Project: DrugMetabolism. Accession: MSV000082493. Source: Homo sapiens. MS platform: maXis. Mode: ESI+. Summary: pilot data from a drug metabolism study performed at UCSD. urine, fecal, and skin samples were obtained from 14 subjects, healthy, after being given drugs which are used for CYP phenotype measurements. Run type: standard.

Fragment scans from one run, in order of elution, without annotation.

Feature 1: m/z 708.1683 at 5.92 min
mz               Intensity [%]
---------------------------------
169.144          9
215.125          6
219.175          7
224.064          8
224.930          7
241.090          7
241.217          9
284.955          7
288.027          7
355.069          12
356.074          8
357.073          10
360.027          8
373.099          8
381.171          7
432.089          9
433.083          8
551.501          6
653.363          7
705.525          9
706.627          9
708.171          100

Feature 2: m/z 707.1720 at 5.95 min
mz               Intensity [%]
---------------------------------
101.058          6
133.085          5
150.049          6
167.132          8
223.067          9
239.094          8
269.982          6
285.002          8
297.070          6
299.069          6
356.071          8
357.066          8
371.106          9
372.107          15
374.108          8
431.086          14
432.080          5
447.122          11
448.114          7
604.187          6
704.214          6
707.167          100

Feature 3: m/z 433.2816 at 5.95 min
mz               Intensity [%]
---------------------------------
125.094          26
151.136          28
180.975          29
196.974          31
197.012          100
198.989          29
210.991          47
213.003          97
214.987          29
215.983          25
229.003          93
229.043          45
231.019          34
232.994          52
247.007          46
267.089          54
269.089          38
281.103          32
301.100          52
349.204          54
389.846          27
395.367          28

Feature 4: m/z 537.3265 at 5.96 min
mz               Intensity [%]
---------------------------------
103.070          7
109.098          6
253.038          23
299.307          6
309.103          13
365.169          64
366.170          11
421.234          58
422.228          25
423.240          6
439.244          10
445.810          8
449.735          7
477.297          100
478.294          30
489.804          13
495.306          8
498.991          6
499.275          13
534.480          6
535.407          8
537.327          15

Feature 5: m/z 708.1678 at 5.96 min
mz               Intensity [%]
---------------------------------
80.051           8
223.010          9
297.088          11
355.193          9
358.070          15
359.067          9
370.127          8
371.100          14
372.098          19
373.099          10
374.101          16
411.323          8
421.798          8
429.091          10
431.387          8
448.137          10
572.506          10
601.503          11
615.014          10
689.050          14
694.640          9
708.171          100

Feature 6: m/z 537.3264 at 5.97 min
mz               Intensity [%]
---------------------------------
121.097          4
253.042          11
282.284          5
299.265          4
308.290          4
309.106          37
317.059          5
327.115          5
365.168          68
366.173          14
383.189          12
421.232          60
422.237          12
439.240          9
477.293          100
478.297          17
479.302          5
495.306          6
499.281          13
500.272          6
507.816          6
514.005          5

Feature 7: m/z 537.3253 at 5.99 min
mz               Intensity [%]
---------------------------------
125.131          6
169.126          6
253.044          22
254.046          12
309.105          37
319.050          6
365.167          100
366.173          13
383.187          10
421.232          95
422.236          16
438.345          5
477.296          91
478.299          38
479.295          6
489.807          10
495.302          11
499.279          15
500.279          7
517.288          8
517.432          6
537.321          42

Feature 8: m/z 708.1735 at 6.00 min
mz               Intensity [%]
---------------------------------
224.069          8
226.065          11
274.992          7
299.062          9
351.088          6
352.241          6
355.070          11
357.072          7
358.067          11
365.130          9
371.126          9
372.121          8
373.100          10
374.103          11
431.088          7
432.085          10
635.001          8
676.160          8
704.567          8
705.540          6
706.355          9
708.175          100

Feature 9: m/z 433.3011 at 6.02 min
mz               Intensity [%]
---------------------------------
85.096           17
127.144          10
165.168          9
178.999          15
180.976          9
196.978          10
197.013          14
198.992          16
210.980          7
213.006          54
214.995          10
229.002          17
238.000          9
267.091          28
268.095          12
268.185          8
281.099          12
298.102          8
299.100          11
301.100          8
431.270          11
433.297          100

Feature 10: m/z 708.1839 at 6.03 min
mz               Intensity [%]
---------------------------------
108.083          34
181.121          42
223.064          74
225.045          80
233.174          49
297.086          43
301.046          45
340.290          41
356.068          33
357.082          48
360.027          56
372.078          42
372.105          76
373.101          100
374.095          94
375.109          33
447.128          44
448.110          38
681.327          40
692.054          41
705.572          55
706.227          43

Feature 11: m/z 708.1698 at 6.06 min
mz               Intensity [%]
---------------------------------
223.063          6
225.044          4
227.038          3
285.009          4
287.010          6
299.067          3
301.066          4
355.070          6
356.079          3
357.064          11
358.072          5
359.063          4
371.103          4
372.100          5
373.106          11
374.096          5
375.097          6
431.091          5
432.088          3
446.131          6
447.116          6
708.169          100

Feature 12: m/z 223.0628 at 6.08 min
mz               Intensity [%]
---------------------------------
91.056           37
124.072          37
145.071          17
150.949          28
155.975          33
157.971          23
161.970          18
175.957          38
177.958          50
178.965          36
182.094          22
187.963          20
198.977          32
200.976          80
201.969          37
209.013          17
223.064          100

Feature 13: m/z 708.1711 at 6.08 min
mz               Intensity [%]
---------------------------------
223.069          5
224.068          4
225.045          10
227.041          4
299.066          7
301.059          4
355.055          6
356.068          5
357.068          17
358.067          6
359.029          3
360.031          6
360.064          4
371.107          4
372.105          7
373.099          11
374.104          7
429.092          4
431.091          7
432.074          3
449.125          4
708.168          100

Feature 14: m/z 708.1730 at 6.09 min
mz               Intensity [%]
---------------------------------
149.099          6
196.106          7
225.060          8
226.048          7
229.032          7
285.024          10
286.013          6
297.081          14
301.056          6
353.177          6
355.072          11
357.070          14
358.066          10
372.098          10
373.096          8
432.106          6
447.118          10
468.397          7
704.491          6
705.459          7
705.512          10
708.164          100

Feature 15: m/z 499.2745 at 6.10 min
mz               Intensity [%]
---------------------------------
85.098           8
135.078          7
147.000          6
162.908          7
179.117          8
191.905          10
231.061          8
248.948          8
315.214          8
373.951          8
394.935          7
410.802          8
441.302          7
443.350          6
459.000          9
463.389          7
475.403          22
476.403          6
496.556          7
497.219          10
497.416          18
499.273          100

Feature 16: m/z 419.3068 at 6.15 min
mz               Intensity [%]
---------------------------------
85.097           13
86.102           5
121.020          5
127.103          4
127.146          35
148.994          4
149.021          100
149.064          5
150.026          14
167.033          7
195.042          3
274.919          3
275.159          6
278.224          3
293.181          6
294.173          5
331.310          6
366.171          4
371.072          4
376.355          3
398.676          4
417.245          7

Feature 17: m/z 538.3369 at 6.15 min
mz               Intensity [%]
---------------------------------
253.040          8
283.197          3
309.106          47
310.111          4
327.115          8
365.169          100
366.169          11
371.103          3
383.180          22
421.228          89
422.235          18
439.243          4
477.294          85
478.294          30
479.312          4
489.813          6
499.272          22
499.508          3
510.335          3

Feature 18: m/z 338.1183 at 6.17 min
mz               Intensity [%]
---------------------------------
95.080           57
97.104           43
114.089          57
127.074          84
135.108          59
177.099          51
177.131          68
185.030          76
195.188          100
204.085          92
237.223          81
248.935          62
251.241          87
254.898          54
258.957          51
279.101          49
280.892          54
294.996          68
295.144          70
318.030          68
332.895          49
336.335          51

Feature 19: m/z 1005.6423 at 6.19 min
mz               Intensity [%]
---------------------------------
259.167          27
261.186          9
443.172          100
444.173          12
445.176          14
499.228          14
499.277          10
555.294          20
555.334          9
556.293          13
564.219          10
609.234          65
610.233          38
611.363          9
665.298          51
667.422          10
721.358          16
721.376          17
722.361          14
777.410          26
778.409          19
1005.646         22

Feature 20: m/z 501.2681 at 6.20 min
mz               Intensity [%]
---------------------------------
97.067           13
137.004          20
171.022          14
177.109          9
242.114          12
259.167          13
288.117          9
309.296          11
352.118          16
377.163          9
475.407          19
476.405          12
479.280          9
493.763          16
494.262          14
494.762          17
498.395          12
499.272          100
499.319          12
499.364          15
499.415          9
501.270          81

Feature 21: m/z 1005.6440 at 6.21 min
mz               Intensity [%]
---------------------------------
161.140          11
259.171          51
260.196          10
298.132          11
443.171          66
444.175          21
499.239          21
500.226          10
563.232          23
592.230          12
609.238          100
610.241          38
611.242          22
665.290          37
666.301          27
703.351          13
721.348          50
722.357          16
723.364          21
777.422          31
778.416          17
1005.638         13

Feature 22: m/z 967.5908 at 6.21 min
mz               Intensity [%]
---------------------------------
282.162          9
359.032          8
371.097          7
429.092          7
444.178          8
446.124          8
527.283          10
556.302          8
557.419          9
563.259          10
609.225          8
610.238          11
620.305          7
647.273          9
723.370          8
866.945          8
885.602          8
963.637          25
963.920          11
964.635          9
965.588          20
967.586          100

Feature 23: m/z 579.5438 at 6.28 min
mz               Intensity [%]
---------------------------------
243.138          10
281.255          9
282.279          33
296.257          25
299.061          10
309.323          10
310.311          21
313.282          24
324.288          20
327.337          12
337.101          8
341.317          32
367.054          9
385.235          8
518.051          9
535.512          12
536.511          10
556.507          11
557.845          10
563.555          14
577.538          8
579.546          100

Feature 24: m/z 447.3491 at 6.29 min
mz               Intensity [%]
---------------------------------
85.098           76
99.111           11
121.027          7
123.116          6
141.162          15
149.020          52
167.031          14
199.127          7
206.157          7
225.048          7
226.052          9
246.888          7
253.123          31
289.177          14
290.181          13
307.189          9
313.320          6
359.028          8
382.804          7
398.845          6
445.303          8
447.354          100

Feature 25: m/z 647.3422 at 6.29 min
mz               Intensity [%]
---------------------------------
117.101          9
175.130          7
181.081          8
203.023          8
215.144          8
337.097          10
419.128          10
433.336          7
459.334          7
473.136          8
475.190          34
476.176          9
531.249          100
532.244          18
533.258          11
587.305          72
587.376          13
588.317          69
588.824          7
589.331          9
603.197          8
609.286          13

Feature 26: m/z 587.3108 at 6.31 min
mz               Intensity [%]
---------------------------------
137.128          9
210.964          8
308.233          8
316.227          8
359.073          7
392.346          10
419.128          32
421.165          7
447.353          7
472.079          8
474.960          10
475.187          22
476.191          10
477.194          8
505.405          9
531.245          100
532.254          63
535.266          9
585.062          8
585.218          10
585.468          31
587.316          80

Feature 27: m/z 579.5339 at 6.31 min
mz               Intensity [%]
---------------------------------
117.088          32
137.129          31
141.161          32
192.076          32
209.132          45
280.263          64
281.297          68
282.284          52
287.028          33
299.308          79
310.314          93
323.308          37
324.292          91
327.332          53
342.318          76
490.052          38
505.093          32
517.570          32
535.522          100
561.461          44
563.561          64
577.404          63

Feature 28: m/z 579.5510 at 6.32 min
mz               Intensity [%]
---------------------------------
271.019          11
280.265          15
281.291          16
282.279          68
296.271          26
297.292          14
299.304          25
309.331          12
310.303          12
313.280          12
323.309          14
324.019          13
324.287          30
325.277          11
327.335          12
328.337          12
341.318          31
343.303          15
495.834          13
526.299          12
535.514          16
579.550          100

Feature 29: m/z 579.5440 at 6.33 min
mz               Intensity [%]
---------------------------------
251.111          11
280.259          13
281.294          11
282.280          11
296.258          10
297.293          15
299.311          26
300.307          11
309.331          13
310.321          15
311.313          9
323.303          14
324.292          23
327.335          13
341.321          17
342.319          10
351.804          8
377.191          19
535.522          41
569.315          9
577.420          11
579.546          100

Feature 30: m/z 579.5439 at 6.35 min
mz               Intensity [%]
---------------------------------
209.013          7
281.292          11
282.280          36
283.291          11
296.266          19
297.290          8
299.309          30
310.327          10
313.291          10
323.305          13
324.291          27
325.298          9
327.333          11
341.315          24
342.327          8
514.918          7
535.519          22
536.528          10
550.486          9
563.544          8
577.435          14
579.546          100

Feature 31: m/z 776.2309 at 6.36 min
mz               Intensity [%]
---------------------------------
223.062          18
225.042          17
285.012          24
297.084          22
299.065          57
300.060          11
301.062          13
355.071          100
356.067          21
359.027          14
360.029          15
371.102          63
372.097          36
373.096          22
429.088          29
430.095          11
431.092          10
445.119          34
446.128          14
447.120          15
503.103          17
504.103          10

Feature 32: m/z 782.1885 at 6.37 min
mz               Intensity [%]
---------------------------------
223.069          22
299.064          28
300.062          24
337.106          29
355.069          25
356.069          26
357.062          51
358.072          19
359.067          14
361.038          17
371.107          26
372.101          31
373.098          73
374.102          16
429.088          15
431.095          17
446.121          18
447.116          16
448.139          15
521.146          14
721.426          19
782.186          100

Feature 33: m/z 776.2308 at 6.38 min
mz               Intensity [%]
---------------------------------
223.063          30
225.046          16
285.010          19
297.083          30
299.061          51
300.064          16
355.071          86
356.070          32
357.070          22
359.031          36
360.033          12
371.100          100
372.104          23
373.093          22
415.040          9
429.093          42
430.082          18
445.124          49
446.119          14
447.119          10
503.107          20
741.195          9

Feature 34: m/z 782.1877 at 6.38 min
mz               Intensity [%]
---------------------------------
167.054          13
297.087          9
299.056          9
300.057          9
301.060          21
337.104          21
355.074          40
356.070          23
357.067          19
358.069          26
359.026          12
360.029          12
371.100          26
372.101          24
373.104          41
374.099          22
429.091          9
430.086          9
431.088          21
447.114          11
778.257          10
782.186          100

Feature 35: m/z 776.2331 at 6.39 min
mz               Intensity [%]
---------------------------------
167.054          9
223.064          25
225.053          9
285.012          16
297.081          15
299.062          52
300.063          12
355.069          79
356.072          16
357.072          14
359.026          32
360.029          10
371.103          100
372.104          44
373.101          27
429.090          38
430.084          15
445.118          37
446.119          12
447.121          11
503.108          14
776.237          9

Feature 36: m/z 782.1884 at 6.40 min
mz               Intensity [%]
---------------------------------
167.056          9
223.063          12
224.058          10
225.061          8
285.015          10
297.083          7
299.065          20
300.066          21
301.058          13
337.107          21
338.090          7
355.068          18
356.069          13
357.069          30
358.071          11
371.103          26
372.100          19
373.099          31
431.085          12
446.124          10
447.127          8
782.188          100

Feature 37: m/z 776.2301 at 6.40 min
mz               Intensity [%]
---------------------------------
223.063          27
225.042          9
285.013          15
297.083          24
299.062          33
355.070          58
356.072          17
357.064          13
359.030          17
360.029          7
371.101          100
372.104          41
373.099          17
429.086          22
430.094          13
445.123          42
446.121          22
447.113          10
503.108          14
504.109          8
519.138          7
776.239          12

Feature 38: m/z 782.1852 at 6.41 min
mz               Intensity [%]
---------------------------------
223.065          29
225.062          21
240.096          12
299.064          33
300.064          22
301.062          25
337.108          14
355.071          38
356.071          29
357.068          40
358.064          13
359.030          21
360.025          15
371.101          34
372.104          54
373.100          40
374.088          17
431.088          20
446.124          15
447.117          29
448.121          14
782.187          100

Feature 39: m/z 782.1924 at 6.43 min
mz               Intensity [%]
---------------------------------
223.061          12
285.009          10
298.087          14
299.065          17
300.064          12
301.059          11
355.072          18
356.067          15
357.066          21
371.101          29
372.100          18
373.101          44
374.102          21
375.091          10
431.089          10
445.124          11
446.118          14
447.118          21
448.119          9
503.113          11
505.102          13
782.188          100

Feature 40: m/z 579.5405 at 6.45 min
mz               Intensity [%]
---------------------------------
175.990          4
279.279          7
280.266          4
282.280          15
283.283          4
296.267          6
309.326          4
310.312          7
311.310          8
313.284          5
319.774          3
323.306          8
324.292          12
325.178          4
325.276          4
327.343          4
341.313          4
342.308          4
535.514          6
564.542          6
576.419          4
579.547          100

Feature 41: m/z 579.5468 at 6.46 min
mz               Intensity [%]
---------------------------------
280.267          8
281.289          10
282.278          32
296.253          17
297.260          7
297.294          12
299.308          38
300.311          8
309.136          7
310.308          30
311.315          8
313.281          8
323.304          14
324.294          39
327.333          9
341.320          13
366.374          8
535.521          10
561.501          11
577.396          8
577.534          7
579.543          100

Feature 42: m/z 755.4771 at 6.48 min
mz               Intensity [%]
---------------------------------
149.134          7
333.079          6
527.259          10
535.284          6
557.201          6
583.315          24
589.463          6
591.337          7
622.400          9
627.569          8
639.381          18
640.233          6
640.378          14
640.412          10
646.991          6
647.431          24
648.428          8
688.981          10
695.442          100
696.443          41
696.527          6
753.544          6

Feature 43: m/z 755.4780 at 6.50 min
mz               Intensity [%]
---------------------------------
203.148          13
213.172          10
214.119          10
243.091          10
306.107          10
313.196          9
369.354          13
393.286          11
396.264          12
445.114          10
527.258          13
583.316          15
639.382          22
639.423          12
640.392          14
647.437          17
648.435          21
673.811          10
695.450          100
696.447          54
709.977          18
714.456          12

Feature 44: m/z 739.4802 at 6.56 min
mz               Intensity [%]
---------------------------------
158.055          9
251.045          9
299.058          10
314.118          12
359.026          11
381.146          10
437.223          10
511.272          11
512.262          10
551.323          14
567.318          14
585.269          9
605.383          12
623.394          26
624.384          12
662.425          10
679.449          100
680.454          46
681.455          11
697.464          17
701.004          13
737.503          15

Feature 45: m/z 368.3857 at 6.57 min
mz               Intensity [%]
---------------------------------
117.086          47
129.097          30
130.997          31
157.098          28
158.018          28
183.975          30
193.144          27
199.001          26
233.112          19
249.107          19
285.292          27
292.113          29
313.199          25
322.165          19
327.201          28
343.034          19
345.170          18
351.243          19
355.062          23
363.162          20
366.142          100
366.377          45

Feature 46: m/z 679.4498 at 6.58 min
mz               Intensity [%]
---------------------------------
153.007          10
166.126          10
337.104          11
365.140          42
366.138          14
383.149          11
439.226          10
493.247          14
511.265          10
512.274          12
549.302          12
550.777          12
551.323          10
605.361          24
606.369          16
607.605          10
623.383          11
661.446          50
662.438          31
663.440          13
677.406          12
679.446          100

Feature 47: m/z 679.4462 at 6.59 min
mz               Intensity [%]
---------------------------------
337.104          7
365.135          19
370.852          8
400.131          8
469.351          7
494.254          8
495.267          7
545.814          8
549.307          8
552.339          10
562.033          10
589.565          7
605.379          21
607.377          7
623.372          9
623.404          9
624.399          9
661.442          33
662.448          21
664.464          8
675.385          7
679.446          100

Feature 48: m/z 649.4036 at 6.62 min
mz               Intensity [%]
---------------------------------
125.085          9
146.110          9
160.055          8
290.750          11
319.301          10
331.097          7
337.104          13
465.987          9
476.287          7
481.216          10
483.959          8
505.460          8
537.281          36
538.279          12
582.955          8
593.338          45
594.350          30
605.578          8
625.162          8
646.513          13
647.143          9
649.399          100

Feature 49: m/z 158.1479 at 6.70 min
mz               Intensity [%]
---------------------------------
115.961          100
116.967          38
125.000          42
133.973          49
135.966          70
148.958          53

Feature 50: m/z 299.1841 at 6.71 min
mz               Intensity [%]
---------------------------------
118.063          6
175.099          7
181.163          6
199.058          6
212.112          5
223.172          6
227.893          11
240.234          5
246.899          5
250.912          5
252.905          5
253.178          10
259.031          9
260.899          8
282.229          8
284.192          6
297.222          9
299.187          100

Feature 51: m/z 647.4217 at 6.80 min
mz               Intensity [%]
---------------------------------
115.959          3
135.969          5
199.109          3
210.085          3
217.118          4
271.049          4
337.103          12
361.221          3
423.163          3
446.779          3
479.234          16
480.318          3
535.302          28
536.296          7
537.317          15
546.360          3
591.361          21
591.438          4
592.357          9
644.588          4
645.282          4
647.422          100

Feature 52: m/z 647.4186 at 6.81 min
mz               Intensity [%]
---------------------------------
115.959          6
175.960          6
185.117          5
337.107          5
338.100          6
368.100          5
403.213          6
479.238          9
504.407          6
505.242          5
510.075          5
535.300          23
536.304          12
560.500          7
585.523          7
591.203          5
591.361          23
592.372          11
593.371          10
602.069          5
628.530          6
647.423          100

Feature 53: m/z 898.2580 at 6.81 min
mz               Intensity [%]
---------------------------------
223.063          29
225.043          22
239.094          18
285.008          16
299.063          55
300.061          21
301.059          19
355.071          100
356.072          98
357.068          60
359.028          41
360.030          18
361.027          16
371.101          66
372.104          56
373.099          48
429.088          26
430.089          28
431.088          26
445.122          33
446.122          30
447.118          22

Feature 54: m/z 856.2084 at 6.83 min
mz               Intensity [%]
---------------------------------
223.063          39
224.064          19
299.063          43
300.067          19
301.062          27
355.072          86
356.071          47
357.070          100
358.068          32
359.025          22
360.029          27
361.030          19
371.100          88
372.103          46
373.100          84
374.103          22
431.088          41
445.123          26
446.123          31
447.118          38
853.249          21
856.210          88

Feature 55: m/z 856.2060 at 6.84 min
mz               Intensity [%]
---------------------------------
223.064          26
225.061          23
299.062          36
300.065          21
301.059          19
355.072          56
356.066          52
357.071          72
359.032          26
360.028          34
371.101          75
372.103          60
373.098          82
374.102          35
375.100          19
431.090          22
445.121          47
446.117          25
447.120          43
448.123          31
852.250          21
856.210          100

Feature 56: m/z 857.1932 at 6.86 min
mz               Intensity [%]
---------------------------------
224.064          24
239.089          16
285.011          17
297.079          21
299.051          14
299.084          23
300.073          20
301.059          16
355.069          27
356.068          28
357.066          49
358.070          25
362.027          25
371.092          16
372.100          23
373.098          48
374.090          26
430.090          17
446.109          17
448.126          19
855.206          100
857.202          44

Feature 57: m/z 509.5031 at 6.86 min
mz               Intensity [%]
---------------------------------
226.218          4
227.218          4
243.246          6
244.249          5
253.264          19
254.251          24
255.249          12
271.277          35
272.278          8
281.297          24
282.281          32
283.279          7
299.305          29
300.305          10
309.334          4
310.322          11
327.335          5
489.809          4
489.833          3
506.404          6
507.821          3
509.510          100

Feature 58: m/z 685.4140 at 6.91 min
mz               Intensity [%]
---------------------------------
401.147          3
457.196          6
457.235          3
458.202          4
513.258          24
514.267          5
569.317          35
570.324          13
571.327          3
623.367          3
625.384          100
626.386          45
627.381          8
647.364          10
685.416          5

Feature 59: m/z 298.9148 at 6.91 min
mz               Intensity [%]
---------------------------------
133.086          100
141.128          56
143.974          58
151.142          58
165.987          56
172.092          86
177.106          58
219.129          100
232.883          56
232.985          58
234.258          69
236.969          81
239.907          67
240.158          64
240.956          56
249.911          56
252.005          61
254.972          67
262.120          56
268.918          67
275.001          89
276.881          61

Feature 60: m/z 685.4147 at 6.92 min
mz               Intensity [%]
---------------------------------
401.136          4
457.193          8
513.259          27
514.257          10
569.319          36
570.322          15
571.328          4
625.382          100
626.383          38
627.389          8
647.361          4

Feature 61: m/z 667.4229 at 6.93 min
mz               Intensity [%]
---------------------------------
97.063           9
116.959          7
181.074          7
191.073          10
373.049          7
383.139          12
439.202          46
495.264          60
495.390          9
496.266          13
551.331          86
552.343          24
553.341          10
606.163          12
607.391          100
608.394          71
609.354          8
609.392          20
637.047          8
649.600          9
665.345          11
665.441          9

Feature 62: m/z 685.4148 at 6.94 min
mz               Intensity [%]
---------------------------------
401.133          7
457.194          10
458.197          4
513.256          30
514.263          9
569.319          36
570.322          13
571.323          4
625.382          100
626.386          41
627.389          9
647.364          5

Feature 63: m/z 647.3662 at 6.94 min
mz               Intensity [%]
---------------------------------
111.054          2
130.066          2
227.205          1
234.156          1
337.108          6
475.187          2
491.727          1
515.264          3
516.017          2
517.332          1
521.751          2
525.665          1
573.534          2
579.029          2
584.498          1
586.849          1
600.605          2
631.592          2
645.376          2
645.513          4
645.564          3
647.362          100
